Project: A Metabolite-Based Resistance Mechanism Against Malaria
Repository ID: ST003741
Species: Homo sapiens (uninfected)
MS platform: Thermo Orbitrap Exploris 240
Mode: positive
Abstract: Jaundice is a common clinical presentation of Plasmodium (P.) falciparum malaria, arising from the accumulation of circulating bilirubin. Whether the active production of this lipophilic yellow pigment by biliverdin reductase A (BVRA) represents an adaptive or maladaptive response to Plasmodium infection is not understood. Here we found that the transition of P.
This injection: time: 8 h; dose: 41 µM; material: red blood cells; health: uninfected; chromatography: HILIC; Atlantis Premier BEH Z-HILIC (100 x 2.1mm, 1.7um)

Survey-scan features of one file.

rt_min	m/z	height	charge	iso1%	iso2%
16.20	759.099	1.8e5	-	-	-
16.20	795.313	1.7e5	-	-	-
16.22	844.663	4.5e5	-	-	-
16.22	723.144	3.2e5	-	-	-
16.22	839.721	2.5e5	-	-	-
16.22	895.464	2.5e5	-	-	-
16.22	888.939	2.3e5	-	-	-
16.22	723.096	2.3e5	-	-	-
16.22	758.151	2.2e5	-	-	-
16.22	858.171	2.1e5	-	-	-
16.22	758.551	2.0e5	-	-	-
16.22	798.841	1.7e5	-	-	-
16.22	846.108	1.7e5	-	-	-
16.22	845.053	1.6e5	-	-	-
16.23	844.440	5.3e5	-	-	-
16.23	795.421	3.7e5	-	-	-
16.23	888.292	3.2e5	-	-	-
16.23	805.635	2.9e5	-	-	-
16.23	688.547	2.2e5	-	-	-
16.23	754.448	2.1e5	-	-	-
16.23	758.201	2.0e5	-	-	-
16.23	798.789	1.9e5	-	-	-
16.23	88.550	1.5e5	-	-	-
16.23	762.297	1.4e5	-	-	-
16.25	840.666	4.6e5	-	-	-
16.25	892.879	3.8e5	-	-	-
16.25	802.523	3.6e5	-	-	-
16.25	800.207	3.4e5	-	-	-
16.25	846.886	3.3e5	-	-	-
16.25	846.164	2.7e5	-	-	-
16.25	799.736	2.7e5	-	-	-
16.25	813.057	2.6e5	-	-	-
16.25	723.191	2.4e5	-	-	-
16.25	892.820	2.4e5	-	-	-
16.25	813.268	2.3e5	-	-	-
16.25	794.473	2.0e5	-	-	-
16.25	888.997	1.5e5	-	-	-
16.25	793.732	1.2e5	-	-	-
16.25	131.118	1.0e5	-	-	-
16.26	795.473	3.8e5	-	-	-
16.26	844.718	3.4e5	-	-	-
16.26	885.408	3.2e5	-	-	-
16.26	891.645	3.2e5	-	-	-
16.26	723.431	3.1e5	-	-	-
16.26	795.947	2.7e5	-	-	-
16.26	813.215	2.5e5	-	-	-
16.26	801.048	2.2e5	-	-	-
16.26	839.889	1.9e5	-	-	-
16.26	836.551	1.6e5	-	-	-
16.26	760.250	1.5e5	-	-	-
16.28	838.053	3.4e5	-	-	-
16.28	802.261	2.9e5	-	-	-
16.28	894.408	2.9e5	-	-	-
16.28	890.292	2.8e5	-	-	-
16.28	756.600	2.6e5	-	-	-
16.28	714.558	2.2e5	-	-	-
16.28	894.525	1.9e5	-	-	-
16.28	758.700	1.7e5	-	-	-
16.28	848.051	1.3e5	-	-	-
16.28	88.586	1.2e5	-	-	-
16.30	838.997	5.4e5	-	-	-
16.30	838.275	3.6e5	-	-	-
16.30	888.409	3.0e5	-	-	-
16.30	840.110	3.0e5	-	-	-
16.30	795.524	2.9e5	-	-	-
16.30	805.423	2.8e5	-	-	-
16.30	802.155	2.7e5	-	-	-
16.30	795.261	2.4e5	-	-	-
16.30	888.821	2.4e5	-	-	-
16.30	885.350	2.4e5	-	-	-
16.30	721.049	2.3e5	-	-	-
16.30	888.880	2.2e5	-	-	-
16.30	837.110	2.2e5	3	174	-
16.30	889.232	1.9e5	-	-	-
16.30	268.104	1.5e5	-	-	-
16.31	756.450	2.8e5	-	-	-
16.31	838.331	2.5e5	-	-	-
16.31	755.098	2.0e5	-	-	-
16.31	755.749	1.6e5	-	-	-
16.33	846.941	3.3e5	-	-	-
16.33	892.469	2.7e5	-	-	-
16.33	723.144	2.5e5	-	-	-
16.33	837.554	2.4e5	-	-	-
16.33	805.793	2.3e5	-	-	-
16.33	795.630	2.1e5	-	-	-
16.33	755.650	1.8e5	-	-	-
16.33	858.337	1.5e5	-	-	-
16.34	893.057	5.5e5	-	-	-
16.34	886.526	2.8e5	-	-	-
16.34	837.164	2.4e5	-	-	-
16.34	721.573	2.2e5	-	-	-
16.34	760.198	2.0e5	-	-	-
16.34	795.840	1.4e5	-	-	-
16.34	755.699	1.4e5	-	-	-
16.34	199.180	1.4e5	-	-	-
16.36	757.652	3.8e5	-	-	-
16.36	891.411	3.1e5	-	-	-
16.36	794.999	2.8e5	-	-	-
16.36	759.997	2.2e5	-	-	-
16.37	887.233	3.2e5	-	-	-
